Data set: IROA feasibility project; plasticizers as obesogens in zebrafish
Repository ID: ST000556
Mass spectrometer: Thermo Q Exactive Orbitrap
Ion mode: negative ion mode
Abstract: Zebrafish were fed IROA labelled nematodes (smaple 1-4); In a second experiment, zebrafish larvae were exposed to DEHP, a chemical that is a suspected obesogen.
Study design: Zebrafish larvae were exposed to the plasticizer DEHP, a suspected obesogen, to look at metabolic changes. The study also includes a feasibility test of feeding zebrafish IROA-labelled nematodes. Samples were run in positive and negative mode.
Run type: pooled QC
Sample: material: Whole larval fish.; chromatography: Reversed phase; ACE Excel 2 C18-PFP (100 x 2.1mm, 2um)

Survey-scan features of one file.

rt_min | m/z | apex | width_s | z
2.91 | 256.902 | 2.1e4 | 2 | -
2.92 | 137.035 | 3.0e4 | 3 | -
2.92 | 524.862 | 1.5e4 | 8 | -
2.92 | 89.076 | 1.3e5 | 2 | -
2.92 | 128.980 | 7.9e4 | 256 | -
2.93 | 446.899 | 1.9e4 | 5 | -
2.93 | 112.989 | 1.8e4 | 3 | -
2.94 | 148.943 | 1.9e4 | 12 | -
2.95 | 150.983 | 1.5e4 | 4 | -
2.96 | 116.035 | 1.5e4 | 2 | -
2.97 | 232.902 | 8.5e4 | 230 | -
2.98 | 312.895 | 3.2e4 | 26 | -
2.98 | 231.932 | 1.8e4 | 2 | -
2.98 | 258.970 | 1.8e4 | 1 | -
2.98 | 318.829 | 1.6e4 | 2 | -
2.98 | 116.950 | 1.5e4 | 6 | -
2.99 | 219.893 | 2.3e4 | 4 | -
2.99 | 178.884 | 1.9e4 | 1 | -
3.00 | 302.898 | 2.0e4 | 2 | -
3.00 | 89.076 | 1.2e5 | 1 | -
3.01 | 160.918 | 2.0e4 | 6 | -
3.03 | 352.931 | 2.1e4 | 2 | -
3.03 | 180.999 | 2.0e4 | 2 | -
3.04 | 150.962 | 2.9e4 | 72 | -
3.04 | 446.899 | 1.6e4 | 2 | -
3.05 | 102.948 | 1.7e4 | 1 | -
3.05 | 88.901 | 7.6e4 | 2 | -
3.05 | 115.999 | 2.0e4 | 8 | -
3.05 | 211.981 | 1.7e4 | 2 | -
3.07 | 116.949 | 1.5e4 | 19 | -
3.08 | 229.963 | 2.2e4 | 2 | -
3.08 | 166.924 | 3.3e4 | 51 | -
3.08 | 149.009 | 1.7e4 | 2 | -
3.09 | 226.928 | 1.7e4 | 1 | -
3.09 | 144.945 | 2.2e4 | 8 | -
3.09 | 196.941 | 1.9e4 | 1 | -
3.09 | 242.907 | 1.7e4 | 2 | -
3.10 | 89.075 | 1.3e5 | 5 | -
3.10 | 88.899 | 1.2e5 | 2 | -
3.12 | 104.953 | 2.5e4 | 19 | -
3.12 | 115.015 | 2.1e4 | 11 | -
3.14 | 258.970 | 1.7e4 | 3 | -
3.14 | 88.901 | 9.7e4 | 3 | -
3.14 | 117.114 | 1.6e4 | 3 | -
3.14 | 88.899 | 1.3e5 | 2 | -
3.14 | 134.036 | 3.3e4 | 4 | -
3.14 | 181.045 | 2.3e4 | 1 | -
3.15 | 440.886 | 1.8e4 | 3 | -
3.15 | 180.041 | 1.6e4 | 2 | -
3.16 | 179.029 | 1.8e4 | 4 | -
3.17 | 88.899 | 1.4e5 | 1 | -
3.17 | 219.893 | 2.0e4 | 2 | -
3.17 | 310.917 | 1.5e4 | 6 | -
3.17 | 188.913 | 7.9e4 | 246 | -
3.18 | 114.989 | 1.7e4 | 3 | -
3.19 | 344.880 | 1.5e4 | 4 | -
3.20 | 196.941 | 1.7e4 | 1 | -
3.22 | 118.992 | 2.2e4 | 19 | -
3.22 | 149.009 | 1.6e4 | 2 | -
3.22 | 111.020 | 1.6e4 | 3 | -
3.23 | 88.901 | 9.6e4 | 4 | -
3.24 | 92.007 | 7.6e4 | 87 | -
3.24 | 136.932 | 2.0e4 | 3 | -
3.24 | 299.859 | 1.7e4 | 3 | -
3.24 | 102.948 | 1.7e4 | 3 | -
3.24 | 116.850 | 1.5e4 | 2 | -
3.25 | 117.114 | 1.7e4 | 2 | -
3.25 | 262.893 | 1.6e4 | 2 | -
3.25 | 216.939 | 1.8e4 | 11 | -
3.25 | 189.999 | 1.7e4 | 1 | -
3.27 | 308.930 | 1.7e4 | 2 | -
3.27 | 302.899 | 1.9e4 | 2 | -
3.27 | 149.009 | 1.8e4 | 4 | -
3.28 | 162.839 | 1.8e4 | 2 | -
3.29 | 88.899 | 1.4e5 | 2 | -
3.29 | 222.947 | 3.0e4 | 13 | -
3.29 | 219.949 | 1.8e4 | 1 | -
3.29 | 270.917 | 1.6e4 | 2 | -
3.29 | 100.988 | 8.5e4 | 7 | -
3.29 | 113.035 | 1.5e4 | 3 | -
3.30 | 308.914 | 1.8e4 | 4 | -
3.30 | 88.902 | 1.1e5 | 2 | -
3.30 | 290.933 | 1.8e4 | 2 | -
3.32 | 246.944 | 2.8e4 | 13 | -
3.33 | 88.966 | 1.3e5 | 3 | -
3.34 | 198.894 | 2.4e4 | 3 | -
3.34 | 263.939 | 2.1e4 | 2 | -
3.37 | 313.946 | 1.7e4 | 3 | -
3.38 | 170.974 | 1.5e4 | 2 | -
3.38 | 229.963 | 2.7e4 | 1 | -
3.38 | 117.114 | 1.7e4 | 1 | -
3.39 | 212.967 | 2.5e4 | 6 | -
3.39 | 88.901 | 1.2e5 | 2 | -
3.39 | 219.893 | 2.5e4 | 1 | -
3.39 | 120.002 | 2.3e4 | 2 | -
3.39 | 98.024 | 2.5e4 | 6 | -
3.40 | 244.045 | 2.6e4 | 4 | -
3.40 | 146.966 | 1.5e4 | 8 | -
3.40 | 132.995 | 7.7e4 | 6 | -
3.40 | 322.061 | 3.8e4 | 4 | -
